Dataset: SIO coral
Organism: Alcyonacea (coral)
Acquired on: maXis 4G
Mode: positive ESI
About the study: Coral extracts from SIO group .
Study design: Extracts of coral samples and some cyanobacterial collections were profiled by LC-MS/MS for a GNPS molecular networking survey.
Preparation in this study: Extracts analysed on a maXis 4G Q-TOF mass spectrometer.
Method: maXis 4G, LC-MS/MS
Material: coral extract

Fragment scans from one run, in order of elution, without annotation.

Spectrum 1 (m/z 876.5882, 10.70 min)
Ion m/z    Relative
=====================
533.2534   6
534.2560   9
535.2599   2
592.2657   8
593.2729   37
594.2775   50
595.2801   18
596.2828   4
871.5704   7
872.5756   100
873.5786   59
874.5812   17

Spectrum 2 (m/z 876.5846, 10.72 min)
Ion m/z    Relative
=====================
533.2545   7
534.2581   9
535.2620   3
592.2692   9
593.2737   40
594.2791   56
595.2805   18
596.2849   4
871.5734   6
872.5777   100
873.5803   71
874.5833   15

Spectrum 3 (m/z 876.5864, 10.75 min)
Ion m/z    Relative
=====================
459.2176   1
460.2214   1
461.2243   1
533.2543   15
534.2570   22
535.2609   8
592.2665   15
593.2738   62
594.2785   73
595.2803   25
596.2840   4
871.5720   6
872.5778   100
873.5802   56
874.5828   15

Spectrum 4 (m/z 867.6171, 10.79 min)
Ion m/z    Relative
=====================
533.2523   8
534.2564   1
592.2667   22
593.2751   100
594.2773   14

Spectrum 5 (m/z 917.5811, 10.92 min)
Ion m/z    Relative
=====================
465.2216   7
479.2470   7
480.2487   12
481.2484   5
503.2463   15
521.2505   13
522.2537   12
536.2710   4
552.2729   29
553.2779   8
554.2788   4
565.2464   42
566.2492   14
567.2595   5
579.2590   81
580.2653   56
581.2689   10
607.2583   13
608.2542   5
622.2789   4
639.2822   75
640.2848   32
641.2831   10
799.5561   4
800.5438   4
843.5463   7
858.5687   7
917.5801   100

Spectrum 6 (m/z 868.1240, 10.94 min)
Ion m/z    Relative
=====================
533.2551   9
534.2587   2
592.2698   25
593.2275   3
593.2785   100
594.2807   23

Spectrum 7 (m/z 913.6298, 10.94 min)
Ion m/z    Relative
=====================
465.2289   11
480.2550   17
503.1880   6
503.2465   16
521.2559   22
547.2476   8
551.2656   7
552.1790   8
552.2740   33
553.2804   10
564.2379   6
565.2435   63
566.2401   22
579.2638   100
580.2687   48
580.3784   7
581.2640   6
607.2584   21
608.2733   9
634.3105   7
638.2693   16
639.2827   83
640.2840   21
799.5488   12
800.5445   7
843.5540   7
858.5706   7
909.5845   7

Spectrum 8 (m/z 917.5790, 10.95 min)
Ion m/z    Relative
=====================
465.2274   5
480.2486   8
481.2503   7
503.2425   17
504.2471   8
521.2521   15
522.2532   5
552.2708   26
553.2743   9
565.2428   54
566.2499   22
567.2492   4
579.2592   100
580.2650   68
581.2676   13
582.2709   4
607.2534   23
608.2607   9
639.2804   86
640.2833   37
641.2864   11
799.5533   5
800.5567   7
843.5418   6
844.5488   6
858.5674   5
859.5673   4
917.5773   97

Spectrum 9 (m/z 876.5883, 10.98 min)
Ion m/z    Relative
=====================
459.2144   2
460.2196   3
461.2285   1
506.2282   1
520.2387   2
521.2452   1
533.2526   19
534.2563   25
535.2580   10
536.2658   1
592.2670   19
593.2729   74
594.2775   90
595.2802   24
596.2825   6
871.5713   5
872.5757   100
873.5796   61
874.5799   17

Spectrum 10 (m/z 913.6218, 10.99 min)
Ion m/z    Relative
=====================
503.2459   5
521.2515   5
551.2693   5
552.2808   8
565.2419   7
579.2604   43
580.2609   10
607.2548   6
608.2510   4
617.9202   4
638.2709   6
639.2804   100
640.2808   15
799.5454   6
843.4898   3
887.5618   3
910.5624   5
911.6484   4
913.6093   11

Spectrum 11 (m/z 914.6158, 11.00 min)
Ion m/z    Relative
=====================
465.2240   5
479.2415   4
480.2469   12
481.2476   8
503.2415   17
520.2430   5
521.2512   19
522.2548   7
551.2620   4
552.2710   29
553.2736   8
565.2428   52
566.2460   18
579.2576   100
580.2627   48
581.2671   5
607.2526   22
608.2540   6
638.2678   6
639.2802   90
640.2816   19
641.2921   5
799.5514   10
800.5505   5
843.5253   5
858.5638   5
885.5527   5
886.5452   4

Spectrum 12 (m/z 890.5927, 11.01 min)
Ion m/z    Relative
=====================
164.0901   7
430.1960   6
534.2537   16
539.2410   100
540.2444   12
550.2819   5
555.2341   7
571.2408   6
583.2269   7
591.2478   10
592.2570   7
606.2806   7
607.2809   15
608.2848   25
609.2697   37
610.2739   25
611.2681   8
614.2466   5
615.2534   48
616.2591   25
805.5453   7
885.5959   5
886.5891   35
887.5763   27
887.7062   5
888.5712   33

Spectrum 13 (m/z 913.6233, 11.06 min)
Ion m/z    Relative
=====================
480.2500   13
481.2545   4
503.2421   23
504.2545   6
520.2339   5
521.2514   21
535.2672   5
547.2274   7
551.2620   7
552.2697   32
553.2708   8
564.2258   4
565.1716   5
565.2420   52
566.2444   10
579.2595   100
580.2631   50
606.2402   11
607.2573   33
608.2607   8
639.2808   85
640.2833   22
799.5416   8
800.5600   5
843.5460   6
858.5675   6
885.5532   17
913.6240   6

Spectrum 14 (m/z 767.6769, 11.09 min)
Ion m/z    Relative
=====================
129.1247   3
194.1196   2
195.0434   3
266.3070   2
326.3436   9
327.3460   2
330.2388   2
330.2644   5
354.3779   2
355.3770   2
413.3006   2
414.3020   3
443.3424   2
477.4251   3
625.6152   4
626.6239   3
647.6082   80
648.5137   5
648.6103   20
649.5508   3
649.6115   14
650.6166   3
707.6421   31
708.6473   13
709.6400   9
709.7306   2
710.6555   4
767.6742   100

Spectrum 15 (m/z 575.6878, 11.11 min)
Ion m/z    Relative
=====================
182.1349   4
201.1551   10
351.3081   4
351.3339   10
463.5128   21
464.5200   9
575.6884   100

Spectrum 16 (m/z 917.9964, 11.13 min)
Ion m/z    Relative
=====================
465.4389   3
480.4707   4
503.4703   13
504.4757   4
520.4810   3
521.4893   9
522.4935   2
547.4814   3
548.4831   2
552.5209   15
553.5244   6
565.5004   22
566.5045   10
579.5226   44
580.5271   26
581.5286   6
606.5222   8
607.5297   26
608.5337   10
609.5361   3
639.5710   35
640.5752   12
641.5804   3
799.9166   4
800.9182   4
885.9553   10
886.9579   5
917.9956   100

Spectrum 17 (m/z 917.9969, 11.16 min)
Ion m/z    Relative
=====================
480.4677   3
503.4716   10
504.4746   4
520.4821   2
521.4888   8
522.4965   3
547.4814   3
548.4869   2
552.5223   14
553.5267   5
565.5010   19
566.5045   7
579.5225   46
580.5273   18
581.5325   5
606.5212   9
607.5301   25
608.5334   9
609.5343   2
639.5710   29
640.5731   11
641.5783   3
799.9140   4
800.9165   2
885.9531   9
886.9585   5
887.9647   2
917.9954   100

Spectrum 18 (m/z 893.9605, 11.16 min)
Ion m/z    Relative
=====================
193.2284   3
339.3392   3
470.4544   2
510.4449   3
511.4802   2
538.4778   4
539.4088   2
539.4848   100
539.5745   3
540.4008   2
540.4889   36
540.5933   2
541.4899   11
542.4543   3
570.5201   4
581.4974   2
583.5026   3
584.4883   3
585.5100   2
615.5392   6
616.5482   2
891.0259   3
892.0079   2
893.9584   37

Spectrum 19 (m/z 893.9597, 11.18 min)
Ion m/z    Relative
=====================
175.2092   2
476.9268   3
523.4372   1
538.4767   5
539.4841   100
540.4907   33
540.5908   2
541.4887   6
542.4648   3
555.4905   2
570.5209   4
572.5350   1
582.5017   2
583.5007   2
610.5539   2
614.5261   3
615.5420   4
616.5350   3
623.7105   3
889.9745   1
891.0317   2
892.0251   2
893.9608   19

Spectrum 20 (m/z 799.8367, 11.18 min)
Ion m/z    Relative
=====================
118.0293   7
149.1825   6
166.1234   10
180.1423   12
320.3502   8
324.3015   8
348.3929   5
351.8808   7
354.3521   6
376.4487   8
377.3788   6
380.3988   14
408.4398   5
413.3853   9
414.3935   15
423.4534   7
442.4408   19
447.4344   6
474.4323   7
581.9700   6
679.7396   32
680.7416   13
681.7395   10
739.7880   28
740.7891   31
741.7785   9
798.2858   7
799.8353   100

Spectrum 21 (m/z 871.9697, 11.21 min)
Ion m/z    Relative
=====================
459.4249   2
460.4296   1
533.4963   40
534.4991   13
535.5016   2
592.5358   42
593.4962   3
593.5444   100
594.5477   35
595.5497   6
596.5537   1
871.9691   88

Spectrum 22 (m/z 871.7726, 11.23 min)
Ion m/z    Relative
=====================
459.3199   1
533.3754   45
534.3785   11
535.3813   2
565.4061   1
592.4019   47
593.4102   100
594.4131   43
595.4150   5
871.7716   90

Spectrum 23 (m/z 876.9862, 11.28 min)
Ion m/z    Relative
=====================
459.4238   2
460.4272   3
461.4331   2
520.4768   1
521.4803   2
533.4949   26
534.4987   33
535.5022   12
536.5053   2
592.5346   18
593.5411   73
594.5460   88
595.5494   28
596.5532   6
597.5543   1
871.9692   6
872.9710   100
873.1558   1
873.9735   73
874.9777   21
876.9894   2

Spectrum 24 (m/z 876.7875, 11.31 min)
Ion m/z    Relative
=====================
459.3238   3
460.3245   2
519.3514   1
533.3746   17
534.3787   35
535.3804   9
536.3837   2
561.3723   1
566.4115   1
592.4008   17
593.4088   64
594.4122   82
595.4154   24
596.4193   4
871.7700   4
872.7740   100
873.7782   63
874.7804   15
876.7870   2

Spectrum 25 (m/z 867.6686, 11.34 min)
Ion m/z    Relative
=====================
459.2170   1
519.2358   1
520.2440   1
533.2549   36
534.2562   7
561.2473   1
565.2786   1
592.2679   38
593.2758   100
594.2780   13

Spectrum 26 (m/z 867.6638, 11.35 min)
Ion m/z    Relative
=====================
459.2169   2
519.2396   1
533.2553   36
534.2565   6
565.2829   1
592.2689   50
593.2769   100
594.2802   17

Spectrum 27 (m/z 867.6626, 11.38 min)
Ion m/z    Relative
=====================
459.2172   2
519.2372   1
520.2445   1
533.2551   41
534.2593   7
592.2685   43
593.2762   100
594.2794   12

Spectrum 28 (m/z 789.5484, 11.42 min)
Ion m/z    Relative
=====================
178.0904   5
206.1026   5
207.0993   21
217.0856   7
233.0808   5
235.0976   14
251.0919   7
279.0872   20
280.0911   12
281.0958   6
297.0975   24
353.1314   6
353.1640   7
505.2838   9
547.2885   11
563.4567   5
565.3071   6
617.4048   16
618.4113   7
674.4661   10
677.4268   17
678.4388   8
693.9723   6
729.5320   23
786.5108   6
786.5816   10
787.5862   23
789.5480   100

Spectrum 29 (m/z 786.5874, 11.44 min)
Ion m/z    Relative
=====================
189.0904   22
207.1003   42
233.0784   22
235.0907   34
251.0940   20
261.0738   50
273.1627   13
279.0854   100
280.0912   39
297.0958   70
353.1579   40
354.1579   11
409.2220   15
465.2830   18
483.3011   12
521.3600   12
562.3363   19
572.7783   13
595.4146   32
596.4207   26
617.3936   39
674.4592   24
675.4554   13
677.4205   15
729.5256   66
730.5363   16
784.5737   22
786.5837   67

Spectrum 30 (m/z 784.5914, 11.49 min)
Ion m/z    Relative
=====================
187.0777   15
189.0932   13
207.1005   31
216.0833   8
217.0837   10
223.0964   11
233.0802   43
235.0946   24
244.1265   9
246.1472   9
251.0864   12
261.0265   8
261.0801   15
262.0783   11
279.0844   100
280.0922   11
290.1417   11
297.0972   57
298.1007   10
318.1346   9
353.1587   34
595.4223   24
672.4575   13
674.4523   17
707.5449   13
709.5543   9
729.5237   13
781.5171   9
